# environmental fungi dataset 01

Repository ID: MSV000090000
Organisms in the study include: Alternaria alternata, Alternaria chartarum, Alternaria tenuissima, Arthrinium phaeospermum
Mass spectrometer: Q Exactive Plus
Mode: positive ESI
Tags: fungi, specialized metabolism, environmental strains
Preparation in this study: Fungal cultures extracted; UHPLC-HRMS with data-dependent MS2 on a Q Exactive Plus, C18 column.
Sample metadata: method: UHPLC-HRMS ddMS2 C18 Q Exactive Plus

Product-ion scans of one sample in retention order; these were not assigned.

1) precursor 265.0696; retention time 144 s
265.069,"1.000"
247.085,"0.032"
226.044,"0.056"
206.084,"0.155"
120.081,"0.055"
109.102,"0.029"
72.082,"0.057"
70.066,"0.045"

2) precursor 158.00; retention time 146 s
158.003,"0.028"
139.018,"0.055"
125.003,"1.000"
106.992,"0.279"
97.008,"0.479"
78.998,"0.169"

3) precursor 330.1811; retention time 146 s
330.181,"0.169"
313.154,"0.157"
301.154,"0.037"
187.108,"0.030"
182.060,"0.057"
171.091,"0.160"
170.060,"0.063"
156.081,"0.090"
154.065,"0.052"
144.081,"1.000"
141.102,"0.075"
113.108,"0.049"
86.097,"0.097"
84.081,"0.031"

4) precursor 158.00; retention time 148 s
158.003,"0.026"
148.019,"0.022"
139.018,"0.052"
125.003,"1.000"
106.992,"0.274"
97.008,"0.482"
78.998,"0.150"

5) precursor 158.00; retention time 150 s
158.003,"0.021"
139.018,"0.052"
125.003,"1.000"
106.992,"0.288"
97.008,"0.481"
78.998,"0.168"

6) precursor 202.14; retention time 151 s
156.138,"0.087"
132.102,"0.592"
86.097,"1.000"
71.050,"0.133"

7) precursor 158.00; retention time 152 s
158.003,"0.023"
148.018,"0.021"
139.018,"0.047"
125.003,"1.000"
106.992,"0.279"
97.008,"0.467"
78.998,"0.141"

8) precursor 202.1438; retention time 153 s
156.138,"0.086"
132.102,"0.625"
86.097,"1.000"
71.050,"0.134"

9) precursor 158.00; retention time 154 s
158.003,"0.026"
148.019,"0.025"
139.018,"0.046"
125.003,"1.000"
106.992,"0.278"
97.008,"0.480"
78.998,"0.160"

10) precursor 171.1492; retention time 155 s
171.149,"1.000"
148.018,"0.086"
147.964,"0.013"
144.966,"0.035"
135.117,"0.013"
130.008,"0.036"
126.956,"0.052"
120.024,"0.015"
111.081,"0.028"
107.086,"0.016"
97.065,"0.028"
97.008,"0.059"
95.086,"0.015"
93.070,"0.014"
89.071,"0.602"
88.953,"0.034"
83.086,"0.136"
72.045,"0.616"
69.070,"0.031"
55.055,"0.097"
53.940,"0.040"

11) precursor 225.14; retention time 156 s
225.139,"1.000"
211.008,"0.084"
209.030,"0.028"
209.012,"0.037"
207.033,"0.012"
202.039,"0.008"
201.973,"0.028"
183.091,"0.009"
182.084,"0.315"
156.976,"0.013"
91.058,"0.008"
86.097,"0.007"
73.048,"0.012"

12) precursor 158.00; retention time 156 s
158.003,"0.023"
148.019,"0.020"
139.018,"0.050"
125.003,"1.000"
106.992,"0.292"
97.008,"0.496"
78.998,"0.153"

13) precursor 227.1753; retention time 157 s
227.175,"0.822"
209.117,"0.023"
203.938,"0.029"
199.181,"0.230"
182.154,"0.174"
167.071,"0.127"
154.159,"0.146"
149.132,"0.023"
137.132,"0.026"
123.080,"0.028"
114.092,"0.103"
105.070,"0.022"
86.097,"1.000"
79.055,"0.023"
72.045,"0.035"
71.086,"0.023"
69.070,"0.102"

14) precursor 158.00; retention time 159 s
158.003,"0.024"
148.019,"0.022"
139.018,"0.049"
125.003,"1.000"
106.992,"0.285"
97.008,"0.481"
78.998,"0.147"

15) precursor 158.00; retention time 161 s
158.003,"0.030"
148.019,"0.028"
139.018,"0.046"
125.003,"1.000"
106.992,"0.280"
97.008,"0.474"
78.998,"0.147"

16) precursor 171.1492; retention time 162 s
171.149,"1.000"
153.127,"0.016"
148.019,"0.069"
147.964,"0.016"
146.962,"0.013"
144.966,"0.034"
130.008,"0.032"
126.955,"0.046"
121.950,"0.013"
120.024,"0.014"
97.008,"0.059"
89.072,"0.618"
88.953,"0.025"
83.086,"0.146"
72.045,"0.539"
69.070,"0.036"
66.990,"0.020"
55.055,"0.118"
53.940,"0.016"

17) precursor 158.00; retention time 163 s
158.003,"0.025"
148.019,"0.022"
139.018,"0.051"
125.003,"1.000"
106.992,"0.262"
97.008,"0.476"
78.998,"0.150"

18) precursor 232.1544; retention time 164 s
232.154,"0.059"
208.959,"0.028"
186.149,"0.163"
186.091,"0.038"
132.102,"0.805"
86.097,"1.000"
72.081,"0.070"

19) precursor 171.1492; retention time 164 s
171.149,"1.000"
153.128,"0.016"
153.091,"0.012"
148.019,"0.075"
147.964,"0.017"
146.961,"0.016"
144.966,"0.038"
135.117,"0.025"
130.008,"0.025"
129.953,"0.026"
126.956,"0.041"
121.950,"0.013"
120.024,"0.012"
111.081,"0.014"
97.008,"0.062"
89.072,"0.589"
88.953,"0.012"
83.086,"0.145"
83.050,"0.013"
72.045,"0.570"
69.071,"0.060"
55.055,"0.113"
53.940,"0.016"

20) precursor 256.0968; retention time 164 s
256.097,"0.067"
228.102,"1.000"
210.091,"0.325"
182.096,"0.580"
180.081,"0.127"
167.073,"0.096"
165.070,"0.155"
117.070,"0.023"
115.054,"0.068"

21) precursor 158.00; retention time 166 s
158.003,"0.026"
148.019,"0.025"
139.018,"0.050"
125.003,"1.000"
111.023,"0.020"
106.992,"0.286"
97.008,"0.477"
78.998,"0.154"

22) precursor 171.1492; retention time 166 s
171.149,"1.000"
153.128,"0.012"
148.019,"0.069"
144.966,"0.039"
135.117,"0.014"
130.008,"0.029"
126.956,"0.044"
121.950,"0.011"
120.024,"0.028"
111.081,"0.012"
97.065,"0.012"
97.008,"0.062"
93.070,"0.012"
89.072,"0.564"
88.953,"0.015"
83.086,"0.143"
72.045,"0.561"
69.071,"0.039"
55.055,"0.097"
53.940,"0.028"

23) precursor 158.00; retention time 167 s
158.003,"0.025"
148.019,"0.022"
139.018,"0.052"
125.003,"1.000"
106.992,"0.274"
97.008,"0.475"
78.998,"0.153"

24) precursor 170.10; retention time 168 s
170.096,"1.000"
160.977,"0.013"
146.981,"0.108"
146.961,"0.484"
128.971,"0.042"
128.951,"0.566"
123.966,"0.024"
114.972,"0.029"
105.955,"0.029"
93.058,"0.213"
92.050,"0.131"
88.969,"0.069"
87.945,"0.028"
70.958,"0.014"
55.935,"0.110"

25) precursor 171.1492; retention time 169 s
171.149,"1.000"
148.018,"0.060"
147.965,"0.016"
146.961,"0.013"
144.966,"0.043"
130.008,"0.033"
126.956,"0.044"
107.086,"0.014"
97.065,"0.016"
97.008,"0.054"
89.072,"0.585"
88.953,"0.013"
83.086,"0.129"
72.045,"0.591"
69.071,"0.046"
55.055,"0.112"
53.940,"0.024"

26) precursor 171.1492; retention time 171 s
171.149,"1.000"
148.018,"0.065"
147.965,"0.013"
144.966,"0.050"
130.008,"0.038"
128.951,"0.012"
126.956,"0.045"
97.008,"0.040"
94.061,"0.013"
89.072,"0.551"
88.953,"0.024"
83.086,"0.139"
72.045,"0.530"
69.071,"0.029"
65.937,"0.055"
55.055,"0.092"
53.940,"0.025"

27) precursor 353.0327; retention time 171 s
353.033,"0.132"
273.076,"1.000"
272.068,"0.131"
258.052,"0.040"
243.065,"0.095"
242.057,"0.033"
230.057,"0.141"

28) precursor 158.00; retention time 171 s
158.003,"0.025"
148.018,"0.027"
139.018,"0.055"
125.003,"1.000"
106.992,"0.309"
97.008,"0.483"
78.998,"0.150"

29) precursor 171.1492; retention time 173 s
171.149,"1.000"
148.018,"0.082"
144.966,"0.013"
130.008,"0.015"
129.952,"0.013"
128.951,"0.012"
126.956,"0.042"
125.096,"0.013"
120.024,"0.024"
97.065,"0.012"
97.008,"0.059"
93.058,"0.013"
89.072,"0.568"
88.953,"0.025"
83.086,"0.160"
72.045,"0.580"
69.071,"0.036"
66.907,"0.028"
55.055,"0.111"
53.940,"0.012"

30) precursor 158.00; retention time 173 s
158.003,"0.029"
148.019,"0.025"
139.018,"0.047"
125.003,"1.000"
106.992,"0.283"
97.008,"0.469"
78.998,"0.146"
